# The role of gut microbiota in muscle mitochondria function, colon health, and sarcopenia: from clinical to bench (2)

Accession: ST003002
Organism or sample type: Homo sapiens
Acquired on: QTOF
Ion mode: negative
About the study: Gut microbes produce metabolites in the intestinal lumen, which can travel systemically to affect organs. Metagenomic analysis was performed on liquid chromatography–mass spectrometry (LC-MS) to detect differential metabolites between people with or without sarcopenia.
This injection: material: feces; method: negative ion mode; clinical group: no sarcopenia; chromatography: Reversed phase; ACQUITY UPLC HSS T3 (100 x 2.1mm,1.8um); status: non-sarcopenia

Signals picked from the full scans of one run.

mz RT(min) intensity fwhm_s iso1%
160.062 0.85 6.9e2 6 -
158.082 0.85 6.9e2 3 -
246.098 0.85 6.8e2 2 -
132.067 0.85 6.6e2 4 -
115.041 0.85 6.3e2 6 -
271.084 0.85 6.1e2 3 -
219.051 0.85 6.1e2 3 -
218.066 0.85 5.9e2 3 -
309.084 0.85 5.9e2 2 -
242.067 0.85 5.8e2 2 -
307.103 0.85 5.8e2 4 -
293.088 0.85 5.8e2 3 -
231.051 0.85 5.7e2 3 -
521.128 0.85 5.7e2 2 -
321.082 0.85 5.7e2 3 -
277.093 0.85 5.7e2 2 -
207.051 0.85 5.6e2 2 -
485.149 0.85 5.5e2 3 -
262.091 0.85 5.4e2 3 -
235.081 0.85 5.4e2 5 -
232.083 0.85 5.4e2 4 -
429.125 0.85 5.2e2 2 -
435.127 0.85 5.1e2 2 -
347.105 0.85 5.1e2 2 -
289.067 0.85 4.9e2 2 -
144.031 0.85 4.8e2 2 -
413.128 0.85 4.4e2 2 -
391.134 0.85 4.4e2 2 -
277.056 0.85 4.2e2 2 -
451.120 0.85 4.1e2 2 -
303.120 0.85 3.8e2 2 -
374.107 0.85 3.7e2 2 -
273.109 0.85 3.6e2 3 -
171.031 0.85 3.6e2 2 -
194.996 0.85 2.9e2 3 -
133.051 0.86 9.7e2 2 -
159.030 0.86 8.9e2 4 -
257.066 0.86 7.0e2 3 -
279.038 0.86 5.6e2 2 -
286.095 0.86 5.0e2 3 -
139.007 0.86 4.5e2 2 -
437.091 0.86 4.5e2 3 -
99.045 0.86 4.0e2 3 -
243.062 0.86 8.5e2 3 -
144.066 0.86 7.2e2 7 -
185.047 0.86 6.0e2 7 -
148.043 0.86 5.8e2 6 -
539.137 0.86 5.8e2 4 -
368.083 0.86 4.5e2 2 -
199.062 0.86 4.3e2 2 -
955.969 0.86 3.7e2 5 -
285.108 0.86 3.3e2 4 -
260.024 0.87 7.4e2 2 -
180.067 0.88 8.2e2 8 -
155.046 0.88 5.8e2 4 -
176.981 0.89 8.5e2 3 -
173.013 0.89 8.4e2 2 -
192.958 0.89 8.3e2 4 -
157.035 0.89 6.4e2 2 -
981.016 0.89 3.9e2 19 -
194.956 0.89 3.7e2 2 -
180.033 0.90 5.6e2 2 -
103.977 0.90 4.3e2 4 -
221.025 0.90 3.4e2 2 -
291.988 0.91 8.0e2 12 -
267.073 0.91 4.4e2 12 -
195.933 0.91 3.7e2 2 -
151.026 0.91 1.1e3 8 -
287.049 0.91 5.3e2 4 -
140.072 0.91 4.0e2 2 -
119.947 0.92 5.1e2 14 -
169.017 0.92 3.5e2 3 -
156.067 0.92 3.3e2 3 -
267.943 0.93 4.3e2 11 -
194.928 0.94 9.3e2 13 -
311.089 0.94 4.7e2 3 -
222.952 0.94 3.9e2 6 -
78.035 0.95 1.1e3 5 -
178.951 0.95 6.0e2 6 -
201.889 0.95 3.7e2 5 -
384.934 0.95 3.1e2 7 -
165.913 0.96 7.9e2 13 -
209.949 0.96 4.2e2 2 -
94.031 0.96 3.9e2 3 -
82.954 0.96 3.7e2 6 -
122.894 0.96 4.4e2 4 -
305.917 0.96 4.2e2 3 -
125.874 0.97 9.6e2 4 -
221.848 0.97 6.9e2 5 -
257.819 0.97 5.9e2 3 -
164.837 0.97 5.3e2 2 -
303.921 0.98 8.3e2 4 -
197.808 0.98 6.6e2 2 -
195.811 0.98 6.0e2 2 -
127.871 0.98 6.0e2 5 -
225.932 0.99 6.1e2 13 -
269.913 0.99 4.5e2 8 -
254.070 1.00 6.7e2 4 -
269.067 1.00 3.5e2 3 -
152.083 1.01 5.0e2 2 -
227.903 1.01 3.2e2 5 -
389.088 1.01 1.0e3 2 -
233.086 1.01 1.0e3 2 -
221.024 1.01 3.8e2 3 -
140.072 1.01 3.7e2 6 -
210.900 1.01 3.2e2 4 -
117.020 1.01 2.7e2 5 -
130.943 1.02 6.5e2 12 -
179.015 1.02 5.0e2 9 -
232.975 1.02 4.3e2 5 -
121.923 1.02 3.1e2 9 -
103.977 1.04 6.0e2 3 -
243.892 1.04 3.6e2 4 -
303.951 1.06 3.3e2 6 -
201.889 1.07 5.0e2 4 -
305.918 1.07 3.5e2 2 -
203.886 1.07 2.9e2 3 -
303.921 1.08 5.9e2 3 -
203.103 1.08 5.1e2 2 -
93.047 1.08 5.1e2 2 -
137.036 1.08 4.5e2 2 -
255.822 1.09 1.1e3 4 -
1036.990 1.09 3.8e2 5 -
201.802 1.10 9.7e2 2 -
179.841 1.10 9.6e2 2 -
177.845 1.10 6.8e2 3 -
223.848 1.10 6.7e2 2 -
158.847 1.10 5.3e2 2 -
259.817 1.10 3.6e2 2 -
170.884 1.10 3.5e2 3 -
114.056 1.10 2.5e2 5 -
176.837 1.11 1.1e3 1 -
187.108 1.11 5.6e2 2 -
363.941 1.11 3.1e2 7 -
173.093 1.11 6.2e2 3 -
294.084 1.11 4.5e2 2 -
983.990 1.11 2.9e2 9 -
82.954 1.12 1.0e3 3 -
228.098 1.12 8.7e2 2 -
142.062 1.12 8.1e2 2 -
94.030 1.12 8.0e2 3 -
174.077 1.12 7.7e2 5 -
183.016 1.12 7.5e2 2 -
167.021 1.12 7.0e2 2 -
217.119 1.12 6.9e2 3 -
97.960 1.12 5.4e2 38 -
244.130 1.12 4.5e2 2 -
435.130 1.12 4.4e2 2 -
230.066 1.12 4.3e2 11 -
160.062 1.12 4.3e2 5 -
359.074 1.12 4.2e2 2 -
393.893 1.12 4.0e2 27 -
216.051 1.12 3.6e2 2 -
548.144 1.12 3.3e2 2 -
272.080 1.12 3.2e2 5 -
305.087 1.13 9.2e2 3 -
142.051 1.13 6.3e2 4 -
170.045 1.13 5.7e2 2 -
216.088 1.13 5.1e2 2 -
232.083 1.13 5.0e2 6 -
233.066 1.13 4.8e2 2 -
260.078 1.13 3.8e2 2 -
203.056 1.13 3.8e2 5 -
191.020 1.13 3.8e2 5 -
300.119 1.13 3.6e2 2 -
100.077 1.13 3.5e2 2 -
179.056 1.13 3.1e2 2 -
108.021 1.14 9.5e2 3 -
281.036 1.14 8.0e2 3 -
287.077 1.14 4.7e2 15 -
260.023 1.15 9.7e2 2 -
369.924 1.15 5.0e2 2 -
269.067 1.15 4.0e2 10 -
367.927 1.15 8.7e2 2 -
169.018 1.15 3.8e2 2 -
165.913 1.16 3.9e2 3 -
245.114 1.17 5.9e2 7 -
173.082 1.18 6.3e2 3 -
159.066 1.19 6.2e2 4 -
186.077 1.19 5.6e2 8 -
187.861 1.19 3.1e2 4 -
87.046 1.20 7.6e2 9 -
981.016 1.20 3.6e2 49 -
259.816 1.20 3.5e2 3 -
220.991 1.20 3.1e2 2 -
131.035 1.20 9.3e2 4 -
173.045 1.21 6.9e2 4 -
240.994 1.24 1.1e3 5 -
206.022 1.24 7.9e2 5 -
296.007 1.24 5.4e2 3 -
210.940 1.24 5.0e2 5 -
271.924 1.24 5.0e2 5 -
147.976 1.24 4.4e2 2 -
219.012 1.24 4.3e2 3 -
175.972 1.24 3.8e2 3 -
216.909 1.24 3.3e2 8 -
265.079 1.25 7.8e2 3 -
551.177 1.25 7.2e2 2 -
221.987 1.25 6.7e2 5 -
120.038 1.25 6.2e2 4 -
197.068 1.25 5.3e2 4 -
256.959 1.25 4.3e2 4 -
94.031 1.25 8.5e2 4 -
492.120 1.25 6.0e2 4 -
249.903 1.25 5.6e2 4 -
527.092 1.25 5.5e2 3 -
238.072 1.25 5.3e2 5 -
261.054 1.25 5.0e2 3 -
272.927 1.25 4.0e2 4 -
164.058 1.25 3.8e2 3 -
236.969 1.25 3.0e2 3 -
243.881 1.26 1.1e3 4 -
251.987 1.26 3.4e2 4 -
123.049 1.26 3.4e2 3 -
465.102 1.27 6.9e2 4 -
146.045 1.27 2.7e2 4 -
176.035 1.28 1.1e3 5 -
409.979 1.28 3.8e2 2 -
288.073 1.28 3.7e2 4 -
391.937 1.29 4.9e2 3 -
365.040 1.29 3.7e2 2 -
151.887 1.29 3.6e2 11 -
444.134 1.29 3.0e2 2 -
303.050 1.30 7.8e2 4 -
330.069 1.30 5.9e2 3 -
259.816 1.30 4.3e2 14 -
222.041 1.30 3.5e2 5 -
227.066 1.30 2.8e2 3 -
153.032 1.30 1.0e3 3 -
289.093 1.30 3.1e2 2 -
125.001 1.31 3.9e2 2 -
318.061 1.31 3.6e2 3 -
119.036 1.31 3.2e2 6 -
201.835 1.31 2.7e2 6 -
147.067 1.32 6.8e2 12 -
232.083 1.32 5.5e2 7 -
313.103 1.32 4.3e2 5 -
153.066 1.32 3.3e2 4 -
128.036 1.32 2.6e2 4 -
165.043 1.35 4.0e2 2 -
243.895 1.37 4.4e2 8 -
197.032 1.38 9.4e2 5 -
186.856 1.38 4.5e2 57 -
85.030 1.39 3.7e2 7 -
229.902 1.39 3.3e2 4 -
227.904 1.40 8.8e2 12 -
424.145 1.40 4.3e2 14 -
146.046 1.40 3.5e2 3 -
180.831 1.40 3.5e2 8 -
216.909 1.40 3.3e2 10 -
157.863 1.40 3.2e2 14 -
251.078 1.43 6.2e2 6 -
181.839 1.43 3.3e2 13 -
144.067 1.44 7.0e2 5 -
114.056 1.44 5.5e2 9 -
215.140 1.44 5.2e2 7 -
167.882 1.44 3.5e2 28 -
115.041 1.45 1.1e3 6 -
125.036 1.45 4.5e2 3 -
287.076 1.45 2.8e2 3 -
194.928 1.45 1.0e3 117 -
196.047 1.46 8.3e2 6 -
135.031 1.46 3.2e2 3 -
101.025 1.46 3.1e2 5 -
269.067 1.46 3.0e2 4 -
145.051 1.46 2.9e2 4 -
180.053 1.47 9.3e2 5 -
983.991 1.47 2.3e2 3 -
495.169 1.48 6.2e2 6 -
266.089 1.48 4.1e2 3 -
146.938 1.48 3.4e2 11 -
165.913 1.49 7.9e2 66 -
184.884 1.49 6.1e2 4 -
468.150 1.49 4.0e2 5 -
124.891 1.49 3.9e2 14 -
121.923 1.49 3.7e2 6 -
177.845 1.50 8.6e2 88 -
201.889 1.50 8.4e2 66 -
211.072 1.50 5.4e2 7 -
149.918 1.50 3.1e2 12 -
89.025 1.50 2.5e2 5 -
139.873 1.51 2.5e2 4 -
232.975 1.52 3.6e2 4 -
275.907 1.54 6.4e2 5 -
255.858 1.54 5.7e2 6 -
230.049 1.54 4.6e2 5 -
277.905 1.54 4.5e2 4 -
180.831 1.54 3.3e2 8 -
182.897 1.55 3.5e2 4 -
271.939 1.55 3.1e2 2 -
492.183 1.55 2.9e2 3 -
145.051 1.55 2.5e2 3 -
239.931 1.55 9.9e2 5 -
202.860 1.55 5.6e2 4 -
515.198 1.55 4.6e2 8 -
159.066 1.55 4.5e2 5 -
251.863 1.56 1.1e3 5 -
200.863 1.56 8.2e2 5 -
241.928 1.56 4.3e2 3 -
283.068 1.57 9.1e2 5 -
182.045 1.57 5.0e2 8 -
254.949 1.57 3.0e2 14 -
217.119 1.58 3.5e2 5 -
1036.993 1.58 2.5e2 5 -
157.863 1.59 3.0e2 4 -
955.969 1.59 2.8e2 6 -
185.876 1.60 3.9e2 28 -
189.041 1.60 3.0e2 4 -
170.884 1.63 6.5e2 88 -
181.839 1.64 4.0e2 12 -
128.036 1.64 3.0e2 5 -
203.886 1.65 5.5e2 105 -
124.891 1.65 4.5e2 8 -
983.989 1.65 3.1e2 8 -
223.847 1.65 7.7e2 66 -
184.885 1.65 5.3e2 51 -
198.907 1.65 3.6e2 19 -
291.988 1.66 5.9e2 72 -
130.944 1.67 5.5e2 93 -
210.900 1.67 4.6e2 29 -
254.067 1.67 4.4e2 8 -
244.130 1.67 3.5e2 3 -
245.895 1.68 4.5e2 99 -
258.145 1.68 3.0e2 7 -
201.124 1.70 3.8e2 3 -
121.923 1.70 3.4e2 10 -
134.047 1.71 5.7e2 3 -
250.982 1.71 3.6e2 5 -
186.882 1.71 3.5e2 7 -
176.837 1.72 1.1e3 178 -
291.876 1.72 8.3e2 4 -
255.899 1.72 7.0e2 4 -
293.873 1.72 5.8e2 4 -
113.025 1.72 5.5e2 6 -
180.831 1.72 3.2e2 7 -
165.042 1.73 1.0e3 3 -
257.897 1.73 6.3e2 3 -
195.053 1.73 5.4e2 4 -
69.035 1.73 3.6e2 2 -
201.834 1.73 3.1e2 5 -
195.768 1.74 3.8e2 10 -
103.921 1.74 9.8e2 116 -
187.109 1.74 7.3e2 6 -
267.940 1.74 3.6e2 6 -
231.135 1.75 6.1e2 5 -
243.916 1.75 2.7e2 3 -
191.056 1.77 2.4e2 3 -
173.045 1.78 4.4e2 6 -
157.863 1.78 3.4e2 3 -
198.907 1.78 2.7e2 3 -
115.041 1.79 5.7e2 7 -
124.891 1.79 4.5e2 33 -
322.061 1.79 4.0e2 3 -
139.872 1.79 3.0e2 5 -
249.049 1.80 4.8e2 4 -
123.902 1.80 3.9e2 3 -
284.021 1.81 7.4e2 4 -
222.030 1.81 5.2e2 3 -
254.975 1.81 5.0e2 3 -
246.075 1.81 4.9e2 3 -
103.055 1.81 4.7e2 2 -
149.918 1.81 3.6e2 9 -
146.938 1.81 3.2e2 10 -
186.883 1.82 3.3e2 4 -
267.941 1.82 2.5e2 4 -
516.182 1.84 3.4e2 7 -
193.815 1.84 2.9e2 9 -
175.061 1.87 8.5e2 5 -
173.081 1.87 7.2e2 4 -
365.946 1.87 6.3e2 3 -
203.083 1.87 5.8e2 5 -
401.923 1.87 4.8e2 2 -
367.944 1.87 4.2e2 3 -
161.986 1.87 2.9e2 3 -
277.060 1.88 8.4e2 4 -
243.898 1.88 7.0e2 30 -
403.920 1.88 5.2e2 2 -
210.900 1.88 4.5e2 55 -
301.103 1.88 4.3e2 2 -
121.923 1.88 3.5e2 11 -
259.129 1.89 6.9e2 4 -
241.920 1.89 4.3e2 5 -
152.036 1.89 3.8e2 3 -
167.882 1.90 3.0e2 7 -
240.051 1.93 5.3e2 7 -
101.025 1.93 3.1e2 3 -
195.906 1.93 2.9e2 4 -
1036.990 1.93 2.9e2 4 -
139.873 1.93 2.8e2 4 -
983.989 1.94 2.6e2 3 -
158.847 1.94 4.2e2 61 -
173.045 1.95 6.6e2 6 -
358.976 1.95 6.0e2 7 -
232.975 1.95 4.6e2 74 -
334.932 1.95 2.8e2 2 -
180.831 1.95 2.7e2 11 -
229.082 1.96 4.0e2 2 -
138.019 1.96 2.7e2 12 -
193.816 1.97 4.0e2 6 -
185.875 1.97 2.9e2 10 -
